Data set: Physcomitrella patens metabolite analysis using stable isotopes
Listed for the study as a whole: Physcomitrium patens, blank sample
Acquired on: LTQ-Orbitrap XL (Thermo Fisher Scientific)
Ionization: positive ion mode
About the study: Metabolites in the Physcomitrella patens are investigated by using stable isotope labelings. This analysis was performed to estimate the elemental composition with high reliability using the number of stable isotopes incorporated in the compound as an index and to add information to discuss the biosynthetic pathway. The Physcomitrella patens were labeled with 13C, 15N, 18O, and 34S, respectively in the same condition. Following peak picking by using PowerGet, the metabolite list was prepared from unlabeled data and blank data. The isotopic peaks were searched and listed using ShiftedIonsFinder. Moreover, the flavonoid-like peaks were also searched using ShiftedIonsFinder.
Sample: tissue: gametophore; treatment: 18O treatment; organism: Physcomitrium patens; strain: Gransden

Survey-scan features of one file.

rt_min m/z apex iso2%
25.20 158.003 1.4e5 -
25.20 736.332 3.4e4 -
25.20 738.336 3.2e4 -
25.20 734.328 2.9e4 -
25.20 732.323 2.1e4 -
25.27 418.243 2.5e4 -
25.31 354.154 4.7e4 -
25.35 158.003 1.2e5 -
25.35 557.259 5.3e4 69
25.39 356.170 5.2e4 -
25.43 439.196 1.0e5 14
25.43 502.264 8.8e4 54
25.43 322.165 8.0e4 -
25.43 552.152 5.5e4 48
25.43 428.228 3.8e4 -
25.47 249.060 2.8e4 -
25.55 171.149 1.3e5 -
25.55 291.195 2.3e4 -
25.55 500.233 2.1e4 -
25.59 539.248 3.4e4 63
25.59 258.242 2.8e4 -
25.71 492.207 7.6e4 11
25.71 653.270 6.7e4 76
25.71 651.265 4.4e4 -
25.71 657.279 3.7e4 39
25.75 457.170 3.0e4 -
25.83 459.222 9.7e4 55
25.83 441.212 5.5e4 -
25.83 443.216 2.8e4 -
25.83 258.133 2.6e4 -
25.83 193.158 2.4e4 -
25.83 388.160 2.4e4 -
25.83 175.148 2.1e4 -
25.87 496.217 3.6e4 -
25.91 158.003 1.4e5 -
25.91 354.154 4.2e4 -
26.07 476.212 3.4e4 -
26.07 260.149 3.1e4 -
26.11 539.248 1.5e5 45
26.11 556.275 6.6e4 46
26.11 584.306 3.0e4 73
26.19 394.222 5.4e4 -
26.23 474.233 5.4e4 60
26.27 158.003 1.4e5 -
26.27 171.149 1.2e5 -
26.27 342.191 2.5e4 -
26.27 402.175 2.2e4 -
26.31 358.186 5.2e4 -
26.31 480.259 3.8e4 30
26.39 208.190 6.5e4 -
26.39 180.159 6.0e4 -
26.39 107.070 3.6e4 -
26.43 539.248 1.3e5 53
26.43 556.275 4.1e4 -
26.43 584.306 2.1e4 -
26.47 541.264 4.6e4 38
26.51 182.985 1.5e5 -
26.51 158.003 1.3e5 -
26.51 557.259 5.2e4 58
26.51 653.270 4.1e4 89
26.51 651.265 3.4e4 -
26.51 342.264 2.8e4 -
26.51 494.223 2.5e4 -
26.51 657.278 2.4e4 -
26.59 478.228 6.3e4 -
26.67 623.271 1.2e5 88
26.67 627.279 8.0e4 33
26.71 309.227 2.2e4 -
26.83 635.271 1.1e5 101
26.83 639.279 8.7e4 -
26.87 336.238 3.0e4 -
26.87 302.196 2.5e4 -
26.91 182.985 1.5e5 -
26.91 158.003 1.3e5 -
26.91 216.159 6.7e4 -
26.91 261.217 3.4e4 -
26.91 198.149 2.2e4 -
26.95 207.159 6.7e4 -
26.95 641.283 6.0e4 27
26.95 231.206 3.5e4 -
26.99 186.149 5.9e4 -
26.99 231.152 3.3e4 -
27.03 186.956 1.5e5 -
27.03 158.003 1.3e5 -
27.03 158.961 1.2e5 -
27.03 199.988 5.6e4 -
27.03 227.983 4.0e4 -
27.11 151.096 5.8e4 -
27.11 238.201 3.4e4 -
27.11 133.086 2.6e4 -
27.11 145.122 2.0e4 -
27.18 336.238 2.2e4 -
27.50 530.259 3.7e4 40
27.58 110.020 6.1e4 -
27.73 251.185 4.3e4 -
27.73 268.212 2.8e4 -
27.73 296.243 2.0e4 -
27.81 158.003 1.4e5 -
27.85 141.958 6.7e4 -
28.16 110.020 6.9e4 -
28.16 223.067 2.0e4 -
28.28 182.985 1.6e5 -
28.28 141.958 6.9e4 -
28.28 113.964 3.8e4 -
28.28 173.030 2.6e4 -
28.32 158.003 1.4e5 -
28.32 186.956 1.0e5 -
28.32 199.975 5.8e4 -
28.32 154.990 4.9e4 -
28.32 552.301 4.3e4 13
28.35 499.253 3.8e4 12
28.39 280.227 1.3e5 -
28.47 219.174 7.8e4 -
28.47 580.333 2.4e4 -
28.50 231.050 1.6e5 8
28.50 247.045 1.2e5 11
28.50 317.123 1.2e5 10
28.50 177.148 1.0e5 -
28.50 849.396 9.9e4 25
28.50 333.118 9.9e4 10
28.50 405.048 9.4e4 -
28.50 201.039 8.2e4 -
28.50 421.079 7.8e4 10
28.50 335.133 7.0e4 11
28.50 127.039 6.9e4 -
28.50 305.123 6.4e4 -
28.50 478.113 6.2e4 12
28.50 353.144 5.7e4 -
28.50 299.112 5.2e4 -
28.50 830.250 4.8e4 -
28.50 293.087 4.0e4 -
28.50 463.157 3.6e4 -
28.50 143.034 3.4e4 -
28.50 456.244 3.3e4 -
28.50 195.101 3.1e4 -
28.50 275.076 2.9e4 -
28.50 407.191 2.7e4 -
28.50 211.043 2.4e4 -
28.50 311.097 2.3e4 -
28.50 232.078 2.1e4 -
28.50 758.192 2.1e4 -
28.50 495.165 2.0e4 -
28.54 442.204 2.4e4 -
28.85 177.148 3.6e4 -
28.85 425.201 2.5e4 -
28.89 182.985 1.4e5 -
28.89 587.082 2.0e4 56
28.93 303.147 5.3e4 -
28.93 289.252 2.9e4 -
28.93 304.150 2.7e4 -
28.93 276.016 2.1e4 -
28.97 543.257 1.3e5 15
28.97 308.222 3.7e4 -
28.97 219.174 2.5e4 -
29.05 294.242 2.9e4 -
29.09 320.170 8.9e4 -
29.13 182.985 1.5e5 -
29.25 230.175 8.2e4 -
29.25 275.233 2.5e4 -
29.25 212.164 2.1e4 -
29.29 241.074 2.8e4 -
29.29 416.191 2.4e4 -
29.33 132.003 2.2e4 -
29.37 294.242 3.9e4 -
29.40 250.216 3.2e4 -
29.40 219.174 2.7e4 -
29.53 370.306 1.1e5 -
29.65 541.253 9.7e4 49
29.65 539.248 8.6e4 -
29.85 320.058 8.3e4 -
29.85 189.091 2.8e4 -
29.89 320.170 3.4e4 -
29.93 572.342 8.2e4 69
29.93 650.262 4.2e4 76
29.93 245.222 2.5e4 -
29.97 200.164 6.8e4 -
30.01 225.060 1.0e5 -
30.01 396.222 3.2e4 -
30.05 158.003 1.1e5 -
30.09 571.087 1.3e5 27
30.09 219.174 1.2e5 -
30.09 575.095 3.3e4 73
30.09 216.196 3.0e4 -
30.13 456.244 4.1e4 9
30.17 224.063 1.5e5 -
30.17 308.258 1.0e5 -
30.17 224.066 6.4e4 -
30.17 306.242 5.5e4 -
30.21 623.284 2.6e4 -
30.21 223.067 2.4e4 -
30.21 621.280 2.3e4 -
30.29 207.101 8.6e4 -
30.29 225.112 5.7e4 -
30.29 320.058 4.7e4 -
30.33 182.985 1.4e5 -
30.33 158.003 1.0e5 -
30.45 523.242 2.1e4 -
30.45 521.238 2.0e4 -
30.61 336.253 8.4e4 -
30.61 575.095 3.7e4 76
